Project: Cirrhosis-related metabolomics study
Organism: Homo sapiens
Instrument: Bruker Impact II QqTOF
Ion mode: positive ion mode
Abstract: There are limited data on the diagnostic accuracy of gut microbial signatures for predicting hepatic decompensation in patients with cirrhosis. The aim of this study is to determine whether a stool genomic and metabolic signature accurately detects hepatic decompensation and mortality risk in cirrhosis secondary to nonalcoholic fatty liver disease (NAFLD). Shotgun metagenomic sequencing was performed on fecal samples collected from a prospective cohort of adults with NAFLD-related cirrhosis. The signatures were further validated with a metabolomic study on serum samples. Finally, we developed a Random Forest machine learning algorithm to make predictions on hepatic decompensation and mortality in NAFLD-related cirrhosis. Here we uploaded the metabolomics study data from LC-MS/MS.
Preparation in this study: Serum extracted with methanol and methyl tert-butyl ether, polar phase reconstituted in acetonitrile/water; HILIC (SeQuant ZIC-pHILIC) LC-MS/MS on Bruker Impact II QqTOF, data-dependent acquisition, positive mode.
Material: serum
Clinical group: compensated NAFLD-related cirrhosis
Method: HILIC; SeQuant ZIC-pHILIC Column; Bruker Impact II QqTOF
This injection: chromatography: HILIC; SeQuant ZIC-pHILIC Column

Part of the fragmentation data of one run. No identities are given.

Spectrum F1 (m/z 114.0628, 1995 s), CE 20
"mz","Int."
"70.0652","100"

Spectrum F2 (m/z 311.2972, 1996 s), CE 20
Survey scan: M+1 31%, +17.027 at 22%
"mz","Int."
"91.0540","100"
"149.0236","32"

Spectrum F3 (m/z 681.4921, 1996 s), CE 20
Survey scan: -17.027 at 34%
"mz","Int."
"663.4575","100"
"664.4618","53"
"607.3896","26"
"608.3961","12"
"665.4708","12"

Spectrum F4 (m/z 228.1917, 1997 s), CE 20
"mz","Int."
"95.0860","100"
"81.0703","54"
"83.0860","48"

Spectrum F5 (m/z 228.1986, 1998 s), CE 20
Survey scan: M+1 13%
"mz","Int."
"95.0859","100"
"81.0690","54"
"109.1011","47"
"67.0548","40"

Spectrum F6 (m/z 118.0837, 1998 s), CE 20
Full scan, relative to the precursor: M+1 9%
"mz","Int."
"72.0808","100"

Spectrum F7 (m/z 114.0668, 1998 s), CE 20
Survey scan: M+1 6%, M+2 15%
"mz","Int."
"114.0670","100"
"70.0654","82"

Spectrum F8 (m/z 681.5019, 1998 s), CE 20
"mz","Int."
"663.4554","100"
"664.4581","59"
"607.3932","25"
"665.4613","17"
"608.3970","11"

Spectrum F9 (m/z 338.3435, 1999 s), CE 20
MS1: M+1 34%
"mz","Int."
"338.3425","100"
"90.0550","81"
"114.0672","47"

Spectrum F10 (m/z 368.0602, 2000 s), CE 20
"mz","Int."
"118.0876","100"

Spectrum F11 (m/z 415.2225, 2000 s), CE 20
"mz","Int."
"119.0858","100"

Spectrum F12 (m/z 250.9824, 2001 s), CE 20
"mz","Int."
"223.9759","100"
"241.9876","89"
"196.9650","68"

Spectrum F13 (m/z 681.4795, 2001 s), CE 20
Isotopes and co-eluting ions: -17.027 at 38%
"mz","Int."
"663.4564","100"
"664.4598","47"
"607.3902","22"
"665.4569","12"

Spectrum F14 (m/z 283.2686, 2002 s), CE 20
"mz","Int."
"73.0285","100"
"81.0691","74"
"251.2009","62"

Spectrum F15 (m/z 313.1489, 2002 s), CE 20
"mz","Int."
"91.0541","100"
"149.0230","36"
"297.2801","33"
"311.2002","30"
"279.2319","27"

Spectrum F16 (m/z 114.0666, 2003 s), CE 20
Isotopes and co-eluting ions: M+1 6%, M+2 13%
"mz","Int."
"70.0653","100"
"114.0668","88"

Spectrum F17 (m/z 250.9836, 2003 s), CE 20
"mz","Int."
"223.9762","100"
"196.9643","76"
"241.9874","75"

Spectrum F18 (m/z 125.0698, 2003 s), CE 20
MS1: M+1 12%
"mz","Int."
"125.0712","100"

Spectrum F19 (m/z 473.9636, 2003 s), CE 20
"mz","Int."
"473.9570","100"
"464.9585","91"

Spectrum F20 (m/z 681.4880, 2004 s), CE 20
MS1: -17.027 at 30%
"mz","Int."
"663.4534","100"
"664.4586","50"
"607.3944","20"
"665.4636","13"

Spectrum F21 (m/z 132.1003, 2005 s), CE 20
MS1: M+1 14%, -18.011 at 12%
"mz","Int."
"86.0964","100"

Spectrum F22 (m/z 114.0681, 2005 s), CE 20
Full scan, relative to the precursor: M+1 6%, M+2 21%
"mz","Int."
"70.0653","100"
"114.0667","79"

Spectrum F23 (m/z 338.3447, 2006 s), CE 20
"mz","Int."
"90.0546","100"
"338.3410","65"

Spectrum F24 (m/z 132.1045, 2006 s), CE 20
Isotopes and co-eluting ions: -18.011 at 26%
"mz","Int."
"86.0966","100"
"89.0716","25"

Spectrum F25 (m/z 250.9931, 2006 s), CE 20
"mz","Int."
"223.9763","100"
"241.9858","74"
"196.9655","68"

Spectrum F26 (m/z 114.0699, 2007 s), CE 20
"mz","Int."
"114.0663","100"
"70.0656","67"

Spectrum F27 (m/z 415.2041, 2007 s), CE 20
"mz","Int."
"119.0856","100"

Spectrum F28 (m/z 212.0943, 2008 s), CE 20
"mz","Int."
"212.0954","100"

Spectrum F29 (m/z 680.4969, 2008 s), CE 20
"mz","Int."
"663.4546","100"
"664.4576","53"
"607.3898","20"
"665.4599","13"
"608.3967","10"

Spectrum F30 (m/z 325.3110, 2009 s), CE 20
"mz","Int."
"109.1014","100"
"311.2956","93"

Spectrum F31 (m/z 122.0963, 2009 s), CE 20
"mz","Int."
"122.0960","100"

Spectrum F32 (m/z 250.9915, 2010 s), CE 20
"mz","Int."
"223.9767","100"
"241.9867","85"
"196.9648","59"

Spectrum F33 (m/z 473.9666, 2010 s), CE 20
"mz","Int."
"473.9594","100"

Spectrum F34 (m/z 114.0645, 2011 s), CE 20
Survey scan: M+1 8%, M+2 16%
"mz","Int."
"114.0658","100"
"70.0654","94"

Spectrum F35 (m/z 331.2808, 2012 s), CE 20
"mz","Int."
"91.0542","100"
"149.0233","27"

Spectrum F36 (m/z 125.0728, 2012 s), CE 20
"mz","Int."
"125.0705","100"

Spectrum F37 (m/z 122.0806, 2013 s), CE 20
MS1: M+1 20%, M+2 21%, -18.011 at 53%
"mz","Int."
"122.0959","100"

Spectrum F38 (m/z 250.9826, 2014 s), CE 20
"mz","Int."
"223.9767","100"
"241.9878","52"
"250.9863","43"
"196.9653","37"

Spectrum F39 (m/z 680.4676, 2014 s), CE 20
"mz","Int."
"663.4542","100"
"664.4569","48"
"607.3895","21"
"665.4614","14"

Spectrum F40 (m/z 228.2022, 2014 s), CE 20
"mz","Int."
"109.1013","100"
"95.0852","89"
